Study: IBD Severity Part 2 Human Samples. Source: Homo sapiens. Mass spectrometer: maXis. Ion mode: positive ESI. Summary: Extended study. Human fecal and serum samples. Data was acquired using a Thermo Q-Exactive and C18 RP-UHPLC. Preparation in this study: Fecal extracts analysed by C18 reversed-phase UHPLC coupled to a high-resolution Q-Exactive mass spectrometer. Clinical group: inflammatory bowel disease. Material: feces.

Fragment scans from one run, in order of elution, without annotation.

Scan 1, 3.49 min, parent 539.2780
86.096 35%
215.142 55%
407.186 29%
418.917 26%
481.265 100%
482.267 66%

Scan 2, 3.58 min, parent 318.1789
86.096 11%
188.070 10%
189.077 9%
196.085 10%
206.039 8%
217.045 9%
257.074 16%
302.094 100%
303.105 23%
315.657 18%

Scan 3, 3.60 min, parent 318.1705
86.095 10%
217.046 38%
257.074 32%
258.074 13%
267.879 7%
302.094 100%
303.095 10%
318.168 14%

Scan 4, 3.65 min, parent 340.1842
303.111 65%
337.175 90%
337.670 100%

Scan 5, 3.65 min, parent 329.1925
84.961 6%
89.059 14%
133.085 11%
180.106 4%
189.096 5%
191.059 8%
204.070 15%
205.078 6%
217.110 6%
231.094 5%
245.107 40%
245.239 5%
262.923 9%
268.145 11%
280.936 5%
286.139 5%
286.920 4%
288.151 100%
296.081 6%
314.130 8%

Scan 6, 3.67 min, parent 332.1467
84.081 6%
120.080 8%
123.046 5%
124.073 6%
151.068 5%
156.081 5%
176.076 12%
182.058 5%
189.046 15%
189.088 10%
190.088 7%
191.061 14%
203.061 29%
204.069 49%
205.076 56%
212.086 5%
217.076 16%
218.088 8%
229.078 8%
231.058 20%
231.090 17%
232.062 7%
235.065 6%
245.107 100%
246.113 13%
288.153 30%
289.149 7%
314.128 10%

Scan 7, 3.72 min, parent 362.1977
84.080 26%
89.060 32%
129.101 30%
136.920 30%
173.132 36%
179.002 22%
246.920 22%
277.094 22%
315.663 21%
337.168 34%
337.676 36%
345.105 29%
359.682 100%
360.183 35%

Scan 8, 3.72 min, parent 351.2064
86.096 54%
89.059 97%
94.024 16%
133.086 100%
144.079 33%
157.134 49%
166.088 44%
177.111 37%
221.142 28%
241.864 16%
293.139 16%
349.186 29%

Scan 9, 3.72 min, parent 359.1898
84.081 35%
86.095 62%
166.083 45%
173.126 65%
174.076 45%
188.919 37%
207.057 44%
208.067 32%
226.118 34%
229.028 32%
233.072 51%
251.082 50%
262.123 31%
277.092 51%
315.159 47%
337.168 100%
337.669 35%
344.103 39%

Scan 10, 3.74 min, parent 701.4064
70.064 34%
84.079 39%
87.100 31%
229.155 53%
235.119 39%
456.997 40%
461.184 34%
464.183 41%
567.824 37%
602.027 40%
644.009 100%
644.995 32%

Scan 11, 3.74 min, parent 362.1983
86.098 44%
114.969 25%
120.081 37%
129.101 39%
173.129 66%
180.103 26%
226.123 38%
232.059 34%
251.139 23%
277.947 23%
302.144 30%
326.141 31%
338.908 26%
344.103 100%
345.105 28%
346.114 40%
359.684 75%

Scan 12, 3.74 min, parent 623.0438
331.952 11%
351.963 4%
393.970 20%
413.981 8%
415.973 11%
416.972 4%
455.986 13%
475.992 17%
477.990 32%
478.993 5%
540.006 100%
541.007 10%
558.018 23%

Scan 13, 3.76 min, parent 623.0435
331.952 10%
351.963 6%
353.959 5%
393.970 16%
413.977 10%
415.970 14%
455.989 19%
457.988 5%
475.993 17%
477.989 31%
478.992 5%
540.006 100%
541.009 12%
558.019 33%

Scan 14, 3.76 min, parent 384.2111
72.079 41%
89.059 100%
112.085 43%
153.051 45%
177.121 39%
283.948 42%
309.048 42%
312.915 42%
331.214 67%
359.682 59%
363.121 51%
381.194 49%
381.698 88%
382.211 61%

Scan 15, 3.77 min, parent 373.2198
70.066 11%
89.060 56%
133.085 100%
134.094 13%
144.075 35%
173.076 19%
177.114 55%
180.096 9%
206.929 9%
217.102 9%
221.139 28%
297.996 13%
329.953 9%
332.141 12%

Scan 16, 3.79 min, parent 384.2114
89.061 72%
112.090 31%
133.088 54%
163.067 29%
174.067 24%
182.075 22%
240.110 25%
269.135 24%
311.019 26%
338.108 23%
359.176 35%
381.198 65%
381.700 100%
382.195 45%

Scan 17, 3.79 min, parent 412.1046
231.056 22%
314.130 81%
315.134 18%
332.141 100%
333.142 18%

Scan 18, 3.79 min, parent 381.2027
89.060 61%
124.077 41%
133.000 36%
193.106 37%
222.114 40%
251.081 42%
277.093 47%
295.206 36%
316.108 60%
317.110 100%
321.123 53%
335.115 51%
342.424 34%
359.188 60%

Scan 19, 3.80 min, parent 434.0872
84.959 5%
195.113 7%
203.039 5%
231.057 5%
238.105 5%
243.054 5%
270.070 7%
272.084 11%
307.189 5%
308.190 12%
332.142 5%
354.123 47%
355.131 12%
409.109 6%
416.068 100%
417.073 44%
431.257 5%

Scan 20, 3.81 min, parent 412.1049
231.057 31%
232.059 5%
314.130 86%
315.134 12%
332.141 100%
333.143 26%

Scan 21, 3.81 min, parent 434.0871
120.080 5%
124.078 6%
244.060 6%
253.031 6%
261.072 6%
266.045 10%
271.053 7%
272.079 16%
295.077 6%
296.199 6%
314.132 10%
354.125 18%
355.119 8%
416.068 100%
417.076 12%
418.067 6%

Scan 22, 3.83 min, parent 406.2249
86.097 12%
89.061 28%
133.086 43%
144.082 12%
166.088 16%
177.113 21%
196.084 12%
265.164 11%
277.096 17%
381.193 26%
403.206 92%
403.709 100%
404.210 19%

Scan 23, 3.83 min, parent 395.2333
67.015 8%
84.083 7%
89.060 100%
90.063 10%
122.061 8%
133.086 69%
134.087 8%
144.076 19%
166.090 11%
177.113 42%
188.101 7%
221.136 13%
271.122 54%
272.126 15%
287.147 7%
304.146 6%
331.166 8%
332.177 7%
375.198 15%
393.200 6%

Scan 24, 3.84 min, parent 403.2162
89.061 74%
133.086 100%
166.088 40%
174.068 55%
175.121 57%
177.113 84%
233.069 66%
236.129 56%
277.096 59%
306.154 55%
329.170 40%
343.163 39%
365.138 52%
381.193 61%
381.696 68%

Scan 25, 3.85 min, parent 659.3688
70.066 22%
90.976 10%
157.060 9%
175.073 18%
181.023 8%
228.101 20%
229.154 100%
246.109 30%
287.129 9%
288.927 10%
301.154 8%
303.175 9%
315.129 14%
331.123 8%
333.141 30%
376.223 17%
419.140 9%
471.260 8%
493.294 31%
493.791 17%
494.301 8%
533.250 8%
600.277 10%
616.265 8%
622.033 15%
623.237 8%
657.371 32%
659.362 8%

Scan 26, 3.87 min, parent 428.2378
89.060 29%
133.087 23%
144.076 36%
180.100 17%
425.222 90%
425.724 100%
426.224 41%

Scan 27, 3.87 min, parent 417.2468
73.031 7%
89.060 79%
102.068 4%
107.072 6%
122.064 10%
131.070 7%
133.086 100%
134.088 4%
135.102 5%
144.076 26%
166.089 6%
175.095 11%
177.112 53%
178.117 5%
187.088 7%
188.104 6%
210.118 6%
221.142 8%
239.151 6%
287.147 4%
293.152 4%
294.942 4%
313.156 5%
313.909 5%
391.197 5%

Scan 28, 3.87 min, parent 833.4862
598.741 100%
667.929 88%

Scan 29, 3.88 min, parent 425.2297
89.060 32%
124.079 10%
133.085 14%
144.079 27%
177.111 17%
180.102 100%
181.105 10%
196.113 9%
217.106 7%
218.100 10%
240.111 7%
262.127 15%
303.171 56%
304.177 10%
338.135 8%
347.705 8%
356.036 7%
380.102 8%
403.209 42%
413.701 7%

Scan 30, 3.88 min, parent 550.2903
88.042 20%
90.980 22%
117.089 22%
180.103 24%
259.166 18%
269.136 22%
385.140 20%
390.283 18%
427.172 21%
448.128 19%
532.269 100%

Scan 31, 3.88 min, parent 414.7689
89.060 85%
106.048 7%
133.085 100%
134.086 11%
135.102 7%
144.076 10%
166.091 10%
177.112 69%
180.099 10%
186.107 8%
221.139 9%
222.080 7%
265.074 7%
273.008 7%
315.135 10%
332.141 29%
333.141 14%
352.868 7%
370.877 8%
375.208 9%
413.203 17%

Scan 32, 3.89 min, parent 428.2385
89.059 33%
130.067 13%
133.089 29%
144.076 42%
166.088 18%
167.090 14%
174.071 19%
177.109 15%
180.101 22%
218.099 14%
235.108 19%
236.110 12%
284.137 14%
303.136 13%
413.273 14%
425.219 93%
425.725 100%
426.229 27%

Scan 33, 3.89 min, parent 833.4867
612.912 100%

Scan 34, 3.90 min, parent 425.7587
120.078 14%
177.113 13%
180.102 100%
181.107 22%
208.096 25%
240.114 14%
263.131 12%
303.169 30%
331.217 24%
347.885 13%
350.083 14%
403.212 12%
423.230 17%

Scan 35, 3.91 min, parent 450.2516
89.059 23%
133.086 23%
144.076 16%
447.236 83%
447.737 100%
448.238 21%

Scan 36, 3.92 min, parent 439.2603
87.042 4%
89.060 91%
122.064 9%
124.079 5%
133.085 100%
134.088 7%
144.076 50%
166.091 21%
177.112 46%
178.119 6%
188.103 18%
217.109 7%
221.138 22%
222.143 4%
239.151 4%
299.135 7%
301.155 5%
305.162 6%
317.151 6%
391.184 4%

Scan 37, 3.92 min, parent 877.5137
875.544 100%

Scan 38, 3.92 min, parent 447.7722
89.061 65%
120.079 18%
133.086 100%
144.075 51%
166.090 26%
177.115 47%
180.105 17%
199.094 14%
202.079 14%
205.092 21%
218.103 25%
221.135 16%
229.104 13%
232.127 17%
233.067 16%
240.117 17%
243.119 16%
251.086 19%
265.184 13%
284.136 17%
301.152 13%
306.153 16%
321.205 81%
362.113 14%
383.158 14%
425.220 34%
445.277 60%

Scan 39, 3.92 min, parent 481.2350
120.082 5%
168.099 5%
189.037 7%
212.101 5%
233.070 16%
241.102 5%
251.078 14%
277.098 17%
281.154 5%
348.165 5%
370.170 7%
392.188 7%
414.199 12%
436.212 26%
438.126 5%
450.242 100%
450.740 32%
451.246 7%
458.228 68%
458.727 37%
459.229 14%
460.231 6%

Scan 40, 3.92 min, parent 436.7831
87.045 7%
89.060 100%
90.064 12%
122.063 11%
131.068 12%
133.086 100%
134.090 9%
144.076 52%
166.090 18%
175.094 19%
177.111 73%
188.105 26%
199.090 12%
221.138 35%
222.135 8%
243.122 7%
283.178 9%
310.944 8%
317.141 8%
331.178 12%
332.144 7%
332.914 8%
334.170 8%
338.955 8%
354.119 12%
375.206 7%
434.080 14%
435.220 40%

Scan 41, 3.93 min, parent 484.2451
116.071 7%
207.052 6%
233.069 4%
257.003 4%
277.100 10%
278.097 7%
322.974 5%
348.664 6%
367.656 4%
392.189 8%
436.219 7%
450.243 100%
450.744 42%
451.246 25%
458.225 49%
458.725 47%

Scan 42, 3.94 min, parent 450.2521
89.059 19%
133.086 14%
145.132 27%
166.089 39%
177.113 20%
180.102 51%
188.103 23%
221.140 21%
232.134 17%
277.098 11%
290.105 12%
303.170 26%
305.180 15%
354.059 9%
372.199 14%
385.056 10%
403.193 10%
447.235 100%
447.736 75%
448.240 24%
448.740 10%

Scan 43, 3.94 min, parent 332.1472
72.045 11%
176.071 6%
189.045 11%
191.062 6%
203.058 8%
204.069 6%
205.077 16%
210.040 9%
213.101 8%
216.067 6%
217.041 100%
218.083 7%
230.050 35%
231.056 31%
231.094 15%
236.051 7%
245.073 23%
245.110 26%
246.121 10%
260.122 8%
271.088 7%
275.067 7%
288.147 6%
289.102 6%
314.125 22%
316.111 75%
317.114 7%
332.147 7%

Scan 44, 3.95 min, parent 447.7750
73.029 49%
80.056 50%
89.060 76%
102.068 67%
107.074 16%
110.070 24%
124.080 27%
133.085 91%
144.088 17%
145.134 41%
166.085 18%
173.126 19%
175.102 16%
177.113 35%
180.103 100%
181.104 17%
205.091 24%
267.120 23%
303.177 19%
321.204 23%
327.156 21%
332.118 17%
381.084 16%
414.214 16%

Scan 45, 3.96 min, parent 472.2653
89.059 19%
133.085 11%
144.078 13%
166.089 16%
177.113 13%
188.103 10%
229.155 21%
469.248 100%
469.750 58%
470.250 29%

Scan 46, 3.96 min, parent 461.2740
87.044 4%
89.059 87%
122.063 4%
133.086 100%
134.090 13%
144.077 67%
166.090 36%
177.112 60%
178.115 5%
188.104 8%
221.136 13%
305.157 5%
393.209 5%

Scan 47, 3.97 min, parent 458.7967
80.054 5%
89.060 83%
102.068 9%
124.078 10%
133.086 100%
134.090 11%
144.077 54%
166.089 49%
175.098 10%
177.112 55%
197.125 6%
221.140 26%
232.123 7%
259.124 5%
261.133 7%
265.166 7%
287.145 5%
309.095 6%
322.914 5%
375.200 6%
435.226 5%
437.250 8%
457.231 41%

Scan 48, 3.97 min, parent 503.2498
251.084 7%
277.099 13%
294.964 6%
307.980 5%
389.152 6%
436.211 9%
455.413 6%
458.224 9%
472.255 71%
472.759 45%
473.259 15%
480.237 100%
480.739 39%
481.243 9%
501.276 7%

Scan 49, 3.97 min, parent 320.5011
207.052 4%
217.041 21%
257.070 8%
262.039 5%
303.078 100%
304.080 22%

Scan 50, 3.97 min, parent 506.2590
170.059 8%
233.069 11%
277.094 9%
458.727 5%
472.261 100%
472.756 8%
473.264 14%
480.241 47%
480.741 15%
481.253 12%
489.131 6%

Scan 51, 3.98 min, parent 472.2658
70.069 5%
73.027 6%
80.055 17%
87.045 6%
89.059 51%
102.067 15%
111.074 6%
120.078 22%
124.081 25%
133.086 69%
155.101 7%
159.095 5%
166.088 11%
177.111 18%
180.101 6%
181.099 13%
199.130 7%
219.150 6%
229.155 100%
230.159 12%
247.145 10%
263.138 6%
283.174 8%
409.128 5%
436.005 6%
469.246 39%
469.748 20%
470.244 14%
